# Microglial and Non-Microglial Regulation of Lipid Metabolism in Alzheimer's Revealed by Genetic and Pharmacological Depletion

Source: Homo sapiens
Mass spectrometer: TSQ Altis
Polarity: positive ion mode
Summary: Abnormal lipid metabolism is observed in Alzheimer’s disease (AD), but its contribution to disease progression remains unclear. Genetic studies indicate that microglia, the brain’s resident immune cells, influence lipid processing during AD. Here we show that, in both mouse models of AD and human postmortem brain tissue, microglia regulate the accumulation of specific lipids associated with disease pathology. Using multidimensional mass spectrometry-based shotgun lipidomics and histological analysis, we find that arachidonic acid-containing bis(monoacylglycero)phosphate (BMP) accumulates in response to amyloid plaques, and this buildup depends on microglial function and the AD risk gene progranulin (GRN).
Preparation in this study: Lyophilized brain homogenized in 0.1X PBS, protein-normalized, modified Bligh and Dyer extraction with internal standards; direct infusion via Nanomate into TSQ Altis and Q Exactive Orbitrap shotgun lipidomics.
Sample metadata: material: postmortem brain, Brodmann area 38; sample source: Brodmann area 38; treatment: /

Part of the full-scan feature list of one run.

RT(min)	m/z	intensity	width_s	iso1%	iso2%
6.43	876.8	3.5e5	16	-	-
6.43	893.2	3.0e5	16	-	-
6.44	729.1	4.5e5	10	-	-
6.44	941.8	3.3e5	6	-	-
6.45	957.9	3.3e5	21	-	-
6.45	939.9	3.0e5	23	-	-
6.45	908.1	3.0e5	10	-	-
6.47	859.5	4.8e5	38	-	-
6.47	917.6	4.2e5	11	-	-
6.47	608.7	3.7e5	19	-	-
6.47	937.5	3.6e5	23	-	-
6.47	943.4	3.5e5	10	-	-
6.47	668.6	3.1e5	15	-	-
6.48	896.8	4.8e5	17	-	-
6.48	861.3	3.9e5	12	-	-
6.48	961.0	3.2e5	6	-	-
6.48	926.1	2.9e5	9	-	-
6.49	751.3	4.0e5	6	-	-
6.49	986.2	3.6e5	15	-	-
6.49	876.4	3.5e5	6	-	-
6.49	995.3	3.1e5	33	-	-
6.49	983.2	2.4e5	6	-	-
6.51	823.1	4.6e5	5	-	-
6.51	628.1	4.1e5	24	-	-
6.51	667.4	4.1e5	7	-	-
6.51	725.8	4.1e5	5	-	-
6.51	836.5	3.9e5	10	-	-
6.51	845.3	3.8e5	11	-	-
6.51	825.3	3.6e5	10	-	-
6.51	992.3	2.4e5	6	-	-
6.51	987.5	2.3e5	11	-	-
6.52	826.3	4.3e5	8	-	-
6.52	828.2	4.2e5	17	-	-
6.52	805.2	4.1e5	5	-	-
6.52	882.3	3.3e5	10	-	-
6.53	922.3	4.2e5	15	-	-
6.53	907.6	3.0e5	6	-	-
6.53	963.4	2.6e5	9	-	-
6.55	717.6	4.7e5	28	-	-
6.55	880.3	3.1e5	9	-	-
6.55	961.5	3.1e5	4	-	-
6.56	851.4	4.8e5	22	-	-
6.56	717.2	4.8e5	12	-	-
6.56	950.7	4.7e5	26	-	-
6.56	955.4	2.2e5	11	-	-
6.57	743.9	4.1e5	7	-	-
6.57	996.0	3.6e5	67	-	-
6.57	919.5	3.3e5	17	-	-
6.57	920.9	3.3e5	12	-	-
6.59	937.1	4.5e5	16	-	-
6.59	690.5	4.0e5	20	-	-
6.59	958.9	3.4e5	6	-	-
6.59	960.9	3.3e5	19	-	-
6.59	984.4	3.2e5	14	-	-
6.59	973.3	2.8e5	12	-	-
6.59	994.9	2.7e5	10	-	-
6.60	701.7	4.8e5	6	-	-
6.60	646.0	4.6e5	5	-	-
6.60	991.3	3.3e5	25	-	-
6.61	884.6	4.8e5	12	-	-
6.61	913.4	4.2e5	10	-	-
6.61	934.2	4.1e5	15	-	-
6.61	918.8	3.9e5	31	-	-
6.61	957.2	3.6e5	23	-	-
6.61	844.0	3.4e5	13	-	-
6.61	933.1	3.3e5	12	-	-
6.61	939.5	2.6e5	18	-	-
6.63	993.4	3.9e5	17	-	-
6.63	969.2	3.1e5	14	86	-
6.63	965.5	2.5e5	10	-	-
6.64	871.2	3.9e5	17	-	-
6.64	877.2	3.3e5	11	-	-
6.64	887.9	2.9e5	63	-	-
6.65	943.2	3.7e5	10	-	-
6.65	837.3	3.7e5	14	-	-
6.65	951.9	3.5e5	34	-	-
6.65	879.8	3.2e5	18	-	-
6.65	992.7	3.0e5	33	-	-
6.67	864.0	3.6e5	10	-	-
6.67	951.2	3.0e5	19	-	-
6.67	923.9	2.9e5	9	-	-
6.68	746.5	4.6e5	3	-	-
6.68	821.1	4.3e5	7	-	-
6.68	896.3	3.9e5	14	-	-
6.68	897.0	3.9e5	15	-	-
6.69	869.9	3.5e5	5	-	-
6.69	875.5	3.3e5	9	-	-
6.69	906.1	3.3e5	9	-	-
6.71	839.2	4.6e5	7	-	-
6.71	854.9	3.9e5	6	-	-
6.71	882.7	3.6e5	13	-	-
6.71	983.7	3.1e5	64	-	-
6.71	971.3	2.4e5	6	-	-
6.72	729.3	4.7e5	14	-	-
6.72	882.0	3.6e5	3	-	-
6.72	608.7	3.5e5	6	-	-
6.72	898.3	3.5e5	18	-	-
6.72	998.4	3.5e5	37	-	-
6.72	912.1	3.0e5	8	-	-
6.72	984.1	2.9e5	7	-	-
6.72	980.2	2.7e5	8	-	-
6.73	852.2	4.5e5	21	-	-
6.73	898.7	3.9e5	50	-	-
6.73	940.4	3.8e5	19	-	-
6.73	943.6	3.8e5	9	-	-
6.73	895.0	3.8e5	9	-	-
6.73	951.6	3.8e5	11	-	-
6.73	907.7	3.2e5	10	-	-
6.73	968.2	3.0e5	10	-	-
6.75	627.9	4.4e5	7	-	-
6.75	876.7	3.8e5	22	-	-
6.75	726.1	3.2e5	12	-	-
6.75	939.0	2.7e5	30	-	-
6.76	711.8	4.7e5	9	-	-
6.76	963.3	3.3e5	15	-	-
6.76	881.0	2.9e5	8	-	-
6.77	857.1	3.3e5	7	-	-
6.77	955.8	3.3e5	46	-	-
6.79	828.3	4.0e5	7	-	-
6.79	926.6	3.8e5	25	-	-
6.79	910.1	1.9e5	5	-	-
6.80	866.9	3.6e5	23	-	-
6.81	842.0	4.4e5	6	-	-
6.81	986.0	3.0e5	6	-	-
6.81	913.2	3.0e5	7	-	-
6.81	952.9	3.0e5	10	-	-
6.83	856.3	3.3e5	10	-	-
6.83	721.2	3.1e5	6	-	-
6.85	811.0	4.7e5	12	-	-
6.85	687.9	4.4e5	11	-	-
6.85	870.3	3.8e5	30	-	-
6.85	975.2	2.7e5	10	-	-
6.87	877.9	4.2e5	4	-	-
6.87	888.9	2.9e5	6	-	-
6.88	729.7	3.8e5	10	-	-
6.88	868.7	3.3e5	6	-	-
6.88	867.8	3.2e5	9	-	-
6.89	891.9	3.6e5	6	-	-
6.89	993.2	2.6e5	10	-	-
6.91	968.5	3.3e5	21	-	-
6.91	950.1	2.6e5	9	-	-
6.93	624.5	4.7e5	14	-	-
6.93	909.2	4.4e5	5	-	-
6.93	987.2	3.5e5	29	-	-
